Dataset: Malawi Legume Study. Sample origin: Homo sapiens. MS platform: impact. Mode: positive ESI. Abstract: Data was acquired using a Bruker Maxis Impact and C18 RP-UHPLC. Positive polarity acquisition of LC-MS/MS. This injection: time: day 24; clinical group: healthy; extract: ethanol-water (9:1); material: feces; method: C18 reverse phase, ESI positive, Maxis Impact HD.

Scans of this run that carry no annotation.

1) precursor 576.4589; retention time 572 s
87.035 84
103.011 84
107.965 105
117.090 87
135.120 84
175.029 72
195.103 132
206.113 78
208.054 69
240.163 135
262.258 141
273.177 99
293.067 75
302.733 111
303.080 72
337.110 114
391.260 81
432.273 75
534.873 81
573.370 185
573.424 141
573.479 84
574.313 102
574.354 242
574.432 96
574.510 242
574.797 75
576.460 999

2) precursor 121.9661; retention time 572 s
82.053 80
95.060 137
107.061 84
121.966 999

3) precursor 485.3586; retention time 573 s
80.951 77
119.007 264
124.047 68
125.005 77
152.007 101
158.964 86
169.041 74
183.165 89
191.014 62
196.121 77
204.992 110
219.204 107
230.237 56
239.002 68
239.123 107
249.134 62
259.178 80
266.257 68
295.885 62
309.170 92
314.076 59
316.087 95
317.131 62
347.035 86
430.373 74
483.259 157
483.384 71
485.355 999

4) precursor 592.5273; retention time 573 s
89.059 29
90.978 35
95.093 43
102.082 42
130.001 29
135.120 32
158.967 40
209.073 36
221.027 38
221.108 29
238.983 38
247.245 32
272.121 41
276.954 45
326.127 33
337.107 45
348.266 42
449.169 31
459.353 31
485.363 32
509.287 46
524.300 38
588.890 39
589.150 33
589.391 53
589.534 89
589.564 85
592.525 999

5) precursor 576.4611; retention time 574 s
87.047 86
158.960 57
170.036 41
185.154 39
195.971 78
215.187 60
226.960 51
257.123 57
300.281 39
306.290 41
334.235 57
336.260 45
375.258 50
395.170 41
520.356 45
532.340 45
532.493 41
555.554 39
562.520 45
572.061 44
573.287 94
573.371 118
573.442 62
573.498 57
573.595 39
574.359 57
574.384 60
576.459 999

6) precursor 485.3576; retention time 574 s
90.980 152
119.007 264
124.087 70
135.002 65
144.105 67
163.072 87
177.085 76
183.174 65
215.053 79
216.920 70
228.235 70
238.222 70
270.964 65
281.109 70
288.138 98
290.943 93
310.838 81
313.156 87
352.802 70
411.282 87
411.326 90
415.276 67
426.194 93
429.216 81
482.275 70
483.100 79
483.266 196
485.359 999

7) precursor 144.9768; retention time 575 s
121.966 999
123.964 58
131.961 101

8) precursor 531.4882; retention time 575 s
90.974 32
117.088 18
132.994 20
135.006 34
177.114 15
181.989 16
184.889 36
191.008 22
195.972 16
212.992 16
226.899 16
226.952 115
270.969 16
284.825 15
299.099 17
320.056 15
333.172 24
397.175 22
417.375 21
418.948 20
455.387 17
460.990 17
507.331 16
516.470 28
529.263 42
529.408 34
529.454 39
531.487 999

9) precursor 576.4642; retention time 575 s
100.114 37
135.114 32
139.074 35
142.972 33
151.978 33
163.112 36
168.034 50
195.104 41
195.970 46
197.081 33
200.130 45
227.123 55
263.924 49
263.954 41
278.983 33
295.899 49
299.203 53
310.321 44
337.106 32
407.148 41
439.207 45
459.258 49
562.515 53
573.363 53
573.478 50
574.381 110
574.489 59
576.460 999

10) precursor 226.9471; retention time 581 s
90.977 999
108.987 38
158.930 35
158.965 547
184.033 47

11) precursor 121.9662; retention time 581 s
83.060 63
106.058 77
121.967 999

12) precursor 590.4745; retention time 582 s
99.079 106
114.096 68
115.077 88
164.930 83
179.100 81
181.125 68
211.107 86
226.950 71
266.290 91
269.133 76
311.141 68
329.333 86
348.254 96
363.251 78
368.952 225
391.314 83
424.952 78
494.894 86
587.373 76
587.501 759
587.555 850
588.265 88
588.351 98
588.392 202
588.506 472
588.554 507
588.887 124
590.480 999

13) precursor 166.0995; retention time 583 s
107.062 61
124.088 813
125.081 60
148.087 64
166.098 999

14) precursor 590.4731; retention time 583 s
90.977 75
147.047 51
195.973 54
205.084 51
219.059 54
221.155 63
226.952 107
231.061 53
251.125 60
253.926 82
263.245 81
264.177 56
264.274 54
283.117 61
295.870 53
304.167 60
325.210 70
343.214 51
354.884 56
451.161 51
587.296 54
587.412 82
587.503 999
588.049 51
588.394 200
588.505 472
588.553 381
590.476 820

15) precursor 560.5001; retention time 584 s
111.118 34
134.905 29
149.058 27
152.967 50
175.145 27
177.085 42
181.075 30
189.090 28
224.091 30
226.951 35
235.117 30
245.226 58
263.236 56
264.273 50
287.153 28
293.173 39
310.308 57
399.243 49
410.489 30
471.414 28
490.233 27
497.233 27
515.315 55
543.580 31
557.252 35
557.553 46
557.594 45
560.506 999

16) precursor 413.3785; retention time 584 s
93.072 44
95.085 68
97.067 147
97.102 37
98.064 48
100.110 61
109.063 235
110.069 64
123.008 64
129.073 55
133.099 55
165.095 68
165.125 44
215.191 57
221.222 59
235.955 53
241.196 59
292.338 70
323.299 44
343.174 42
353.187 48
355.189 55
379.239 59
379.284 44
394.332 70
399.157 64
411.234 79
413.380 999

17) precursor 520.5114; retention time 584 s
87.978 65
101.070 112
117.092 87
123.037 67
135.117 105
167.067 62
177.159 75
251.128 62
252.265 122
253.270 67
253.933 70
254.242 67
264.270 999
265.270 415
278.139 77
282.276 100
352.943 70
362.270 65
388.203 90
391.143 70
451.002 72
502.503 87
517.339 155
517.371 192
518.261 102
518.339 122
518.996 70
520.516 604

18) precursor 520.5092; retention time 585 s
139.079 74
177.127 74
218.776 81
233.025 64
240.242 71
252.271 117
252.298 76
252.874 86
257.262 62
259.010 59
264.229 59
264.269 999
265.279 74
266.281 76
278.186 62
282.277 131
293.151 83
359.222 62
389.199 59
431.281 71
433.947 71
455.274 64
462.361 74
502.499 69
517.277 74
517.348 105
518.429 97
520.515 785

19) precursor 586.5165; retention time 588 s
109.097 51
123.997 44
169.084 47
217.940 42
247.822 55
254.287 50
261.132 51
268.264 87
280.301 82
281.248 58
284.270 52
298.316 117
341.160 68
386.955 42
494.912 71
529.095 50
548.514 58
548.554 51
555.315 63
566.549 112
567.549 108
568.455 74
583.370 135
583.462 462
584.339 52
584.473 315
584.565 641
586.520 999

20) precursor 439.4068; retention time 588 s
87.044 74
87.980 74
137.068 62
146.057 55
148.010 53
158.976 106
170.030 122
181.080 76
190.018 95
197.078 58
226.943 92
233.027 138
255.110 62
258.986 55
294.100 55
295.149 53
301.007 122
304.979 106
309.170 65
326.962 69
348.974 83
369.174 58
371.174 58
383.207 58
423.330 55
437.222 83
437.243 83
439.406 999

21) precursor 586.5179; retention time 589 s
95.085 38
101.067 72
131.073 35
171.132 63
189.164 37
235.960 37
298.307 78
300.956 42
342.306 44
343.214 49
389.908 50
445.335 38
448.941 52
453.212 38
469.013 37
494.902 59
495.931 48
496.897 40
497.351 40
566.447 38
566.554 87
583.378 179
583.430 59
583.468 125
583.890 102
584.480 83
584.561 189
586.520 999

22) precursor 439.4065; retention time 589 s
85.101 53
90.975 83
107.085 49
139.036 49
147.017 51
151.070 51
151.098 61
158.968 67
170.035 67
197.081 65
205.126 51
226.951 77
233.024 81
251.128 91
253.115 75
259.001 75
291.098 61
295.121 63
305.963 57
319.166 55
371.167 89
373.234 53
379.161 53
407.307 73
436.440 55
437.163 65
437.255 53
439.406 999

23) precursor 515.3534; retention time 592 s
116.990 57
123.041 105
132.990 67
163.002 60
190.055 57
213.981 132
226.949 85
233.025 105
239.156 55
244.914 57
265.146 70
306.000 60
311.920 60
321.909 65
345.132 67
381.060 62
386.980 57
452.233 60
453.437 60
455.281 92
475.039 60
512.476 62
512.505 140
513.126 57
513.162 85
513.384 80
513.509 97
515.356 999

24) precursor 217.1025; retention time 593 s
80.947 334
82.944 47
151.101 49
154.029 42
161.106 30
185.083 51
199.115 35
217.105 999

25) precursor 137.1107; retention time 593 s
119.062 60
122.081 39
137.108 999

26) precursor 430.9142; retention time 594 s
89.063 71
90.977 187
105.001 65
132.985 65
135.000 68
151.068 65
158.965 190
165.091 125
172.095 71
179.105 65
191.015 73
193.083 103
195.043 73
199.996 76
220.895 106
226.952 999
247.972 71
251.125 71
288.050 87
295.193 87
304.974 65
387.273 87
389.234 87
428.264 84
428.301 171
429.213 98
429.284 578
429.315 358

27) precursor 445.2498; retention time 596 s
90.978 94
97.063 86
137.094 101
141.050 94
158.969 113
175.952 113
179.066 173
183.065 105
195.974 308
227.958 98
253.170 79
255.005 90
263.953 169
277.240 98
309.133 79
331.944 180
341.190 248
347.237 83
371.230 90
387.202 83
389.167 244
392.945 105
399.235 458
426.234 86
427.146 105
442.371 94
443.224 199
443.333 999

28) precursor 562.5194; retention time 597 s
90.976 129
120.987 82
151.010 88
158.971 85
178.092 136
223.055 101
226.946 151
244.930 101
262.252 82
264.272 117
282.280 243
291.967 117
362.924 217
369.860 95
383.247 88
429.323 88
515.325 145
528.527 107
546.524 123
559.384 864
559.451 107
559.519 634
559.864 306
560.392 199
560.451 132
560.518 785
560.814 88
562.522 999

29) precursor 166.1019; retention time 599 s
84.046 37
124.087 710
125.085 74
138.110 31
149.075 29
150.078 27
166.098 999

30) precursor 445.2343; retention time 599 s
80.024 84
101.068 78
123.042 156
159.967 81
162.997 81
175.076 81
179.066 197
181.079 87
195.956 84
226.955 112
233.022 112
234.026 103
235.133 131
243.292 81
254.982 91
255.124 147
259.034 91
298.149 100
315.090 140
331.946 94
357.183 81
362.231 87
371.158 87
399.238 225
442.301 84
443.219 278
443.256 209
443.332 999

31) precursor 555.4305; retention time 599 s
80.950 253
87.044 626
124.933 221
149.015 183
169.993 202
190.975 190
203.128 190
226.954 304
235.039 240
235.136 177
253.003 183
264.270 335
265.276 183
273.193 196
286.803 215
299.954 202
327.227 999
328.227 291
419.985 190
423.069 240
534.531 342
539.413 228
552.282 272
552.634 209
552.892 221
553.247 342
553.344 955
553.856 563

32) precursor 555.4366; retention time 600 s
87.042 36
101.072 60
123.117 50
133.090 43
158.969 48
189.022 41
203.125 51
208.914 39
211.050 44
238.158 36
264.271 104
273.186 190
274.182 104
304.314 40
311.147 38
327.228 246
328.234 84
351.088 51
514.018 41
524.329 38
526.374 55
552.636 55
552.968 41
553.263 45
553.305 48
553.345 80
553.855 50
555.437 999

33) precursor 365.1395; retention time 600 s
90.976 124
92.982 26
99.079 23
123.035 14
133.025 24
148.009 24
153.091 16
158.963 169
161.017 17
170.030 17
195.962 14
226.950 100
233.024 22
237.971 17
243.082 21
245.033 17
246.036 19
253.015 24
277.156 19
280.974 20
296.134 22
308.121 18
319.218 20
325.187 18
363.178 31
365.136 999

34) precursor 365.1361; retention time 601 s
90.975 54
99.044 23
125.057 18
125.096 15
137.057 23
158.965 139
163.000 15
176.974 16
180.108 20
191.067 17
194.085 26
195.134 21
211.098 17
218.029 13
219.060 22
221.107 20
223.033 14
226.951 122
237.109 30
237.198 14
262.104 15
299.151 17
305.173 22
308.225 14
309.181 20
363.183 50
363.248 29
365.136 999

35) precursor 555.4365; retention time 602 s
87.044 27
123.043 23
161.022 26
203.132 43
205.147 21
215.042 22
226.951 24
233.027 34
273.177 228
274.181 32
299.194 33
327.225 250
328.229 134
352.909 31
354.985 24
364.022 21
462.989 23
524.338 23
530.843 22
534.533 38
535.528 40
552.560 30
552.637 118
553.192 22
553.256 25
553.349 157
553.850 103
555.439 999

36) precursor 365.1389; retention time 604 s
90.976 146
105.000 30
111.077 17
148.097 21
158.963 87
159.970 22
162.052 20
204.232 14
213.014 23
219.067 26
226.948 107
227.953 31
231.123 16
233.016 25
233.131 13
236.083 18
237.105 20
253.931 14
277.133 19
277.181 15
307.117 24
327.192 23
363.028 13
363.138 17
363.176 62
363.219 44
365.135 999

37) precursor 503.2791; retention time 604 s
87.971 58
120.989 76
132.010 70
145.024 91
159.004 97
173.982 131
180.141 79
211.126 64
218.924 64
233.027 70
242.293 79
263.935 73
273.115 70
276.034 64
305.176 76
313.129 82
330.961 73
365.072 61
371.907 73
457.261 100
499.782 67
500.320 61
500.379 61
501.189 164
501.265 121
501.336 301
501.384 179
503.284 999

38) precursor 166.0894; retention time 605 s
84.046 46
107.058 62
124.087 999
125.078 53
148.087 103
149.085 44

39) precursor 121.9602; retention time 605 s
83.061 749
103.953 999

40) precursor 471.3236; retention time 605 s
80.948 57
100.115 71
101.071 68
137.057 57
158.167 85
158.963 87
164.082 93
203.125 76
209.073 68
220.093 68
223.090 57
233.027 96
234.027 156
255.017 98
261.069 96
268.058 65
271.114 79
281.154 104
283.149 65
337.108 188
338.111 74
357.967 71
385.271 63
401.006 65
410.201 96
433.053 71
468.450 60
471.328 999

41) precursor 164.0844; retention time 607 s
83.059 75
107.063 142
123.089 131
124.087 999
125.018 70
125.073 73
148.085 116
149.096 64

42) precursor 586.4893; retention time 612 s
90.975 95
99.044 95
101.068 111
158.972 107
195.953 107
195.998 131
213.015 95
226.950 166
235.167 115
235.933 139
308.294 198
330.165 139
336.938 115
339.133 107
351.167 123
369.146 103
420.891 218
423.188 119
457.892 182
494.899 222
559.872 99
583.301 143
583.367 170
583.430 99
583.465 254
583.895 170
584.471 159
586.492 999

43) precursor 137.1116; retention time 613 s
109.076 77
122.083 56
137.108 999

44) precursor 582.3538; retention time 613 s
195.972 355
199.134 193
205.087 180
209.949 206
213.986 264
217.954 193
219.109 213
226.949 245
237.103 213
239.127 206
240.075 193
258.166 180
263.964 999
264.270 206
266.279 180
292.787 180
299.372 213
302.214 271
317.886 180
325.208 187
389.907 277
399.929 419
400.950 374
447.196 245
527.444 187
540.901 232
579.326 303
580.383 264

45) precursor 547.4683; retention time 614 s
87.043 549
87.976 312
157.105 425
189.090 325
191.017 562
195.968 487
226.955 337
279.075 312
295.894 337
298.345 487
312.969 337
328.148 362
371.933 312
402.945 300
403.016 362
431.870 312
431.988 587
457.296 300
481.245 350
489.340 325
499.211 337
499.970 325
504.002 362
504.974 300
516.305 387
545.237 637
545.371 599
547.467 999

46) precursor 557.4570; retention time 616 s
87.045 201
89.062 118
148.007 80
155.972 135
170.034 89
190.020 98
217.015 89
223.096 95
226.951 132
239.161 118
280.306 144
284.307 86
287.199 155
288.204 103
298.309 184
299.309 98
309.230 95
316.325 98
333.287 86
431.373 89
536.537 279
537.543 273
554.277 89
554.422 181
554.559 448
555.431 215
555.574 299
557.454 999

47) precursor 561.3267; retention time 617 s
90.973 50
158.971 48
235.123 51
235.160 57
249.105 55
287.082 48
295.896 72
309.129 50
319.229 48
325.130 53
325.277 66
327.172 53
349.301 57
411.184 55
427.305 59
431.870 50
470.845 51
474.262 51
503.336 61
509.902 59
515.323 154
558.279 57
558.375 48
558.471 50
559.235 59
559.378 980
559.518 545
561.329 999

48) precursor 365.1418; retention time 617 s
90.978 290
106.846 29
132.988 27
158.965 144
162.997 30
172.050 28
172.087 25
173.033 24
191.059 27
211.060 27
223.020 54
226.953 191
231.055 22
237.118 22
241.010 34
249.093 20
253.934 31
267.123 48
275.234 26
295.907 34
297.001 34
298.978 37
299.107 26
321.207 24
337.144 24
341.209 22
363.204 37
365.139 999

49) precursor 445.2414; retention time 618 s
111.046 81
154.994 104
177.140 92
179.068 118
190.020 66
197.121 75
226.955 135
242.915 75
243.937 78
263.916 81
263.962 78
294.984 69
307.123 92
311.145 127
311.191 78
355.201 69
369.162 75
377.045 81
380.194 95
390.171 72
399.236 285
399.929 92
400.236 161
401.054 75
443.134 69
443.224 348
443.267 95
443.330 999

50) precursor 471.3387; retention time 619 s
105.004 999
124.088 577
135.001 365
147.032 384
161.133 480
181.087 480
188.054 538
198.026 461
207.066 384
217.089 480
230.144 615
233.085 365
233.984 500
261.130 365
296.899 403
308.976 403
323.980 384
326.988 384
336.991 384
338.100 442
345.308 731
348.935 442
382.310 384
389.273 519
400.046 423
468.252 461
469.260 577
469.311 634

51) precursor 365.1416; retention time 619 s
90.977 217
148.004 25
151.104 21
151.128 20
158.966 124
162.998 30
181.088 21
183.066 32
197.131 23
218.077 30
218.119 18
226.217 23
226.948 186
253.142 26
263.292 39
277.140 53
295.090 19
295.148 18
295.895 29
296.974 18
298.972 23
299.010 18
322.170 39
335.025 23
363.144 18
363.183 24
363.219 43
365.139 999
